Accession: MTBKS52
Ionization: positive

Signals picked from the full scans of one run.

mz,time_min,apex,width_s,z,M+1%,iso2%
645.608,15.86,3.0e1,7,-,-,-
504.457,15.86,2.3e1,5,-,-,-
138.979,15.86,1.5e1,5,-,-,-
560.520,15.87,6.6e1,12,-,-,-
498.501,15.87,5.3e1,19,-,-,-
637.630,15.87,4.5e1,5,-,-,-
543.569,15.87,2.2e1,4,-,-,-
101.506,15.87,2.1e1,6,-,-,-
480.435,15.88,4.1e1,4,-,-,-
692.695,15.88,4.1e1,9,-,-,-
675.657,15.88,3.1e1,7,-,-,-
481.466,15.88,2.0e1,5,-,-,-
519.474,15.88,2.0e1,4,-,-,-
664.667,15.89,5.8e1,8,-,-,-
537.520,15.89,5.0e1,5,-,-,-
575.524,15.89,4.2e1,9,-,-,-
484.484,15.89,3.6e1,9,-,-,-
700.676,15.89,3.0e1,4,-,-,-
476.404,15.89,1.3e1,4,-,-,-
393.307,15.89,1.1e1,4,-,-,-
140.994,15.90,5.4e1,5,-,-,-
688.669,15.90,5.4e1,19,-,-,-
663.660,15.90,3.9e1,9,-,-,-
515.364,15.90,1.8e1,3,-,-,-
105.955,15.90,1.1e1,4,-,-,-
735.766,15.90,9.4e0,3,-,-,-
649.646,15.91,4.3e1,5,-,-,-
518.476,15.91,3.5e1,8,-,-,-
714.690,15.91,2.7e1,3,-,-,-
657.613,15.91,2.3e1,7,-,-,-
682.627,15.91,2.2e1,9,-,-,-
599.530,15.91,1.9e1,5,-,-,-
624.646,15.91,6.4e1,5,-,-,-
644.602,15.91,6.4e1,7,-,-,-
591.572,15.91,5.4e1,8,-,-,-
635.638,15.91,4.2e1,6,-,-,-
544.489,15.91,3.4e1,10,-,-,-
671.639,15.91,2.8e1,9,-,-,-
355.271,15.91,1.6e1,4,-,-,-
621.616,15.92,5.8e1,2,-,-,-
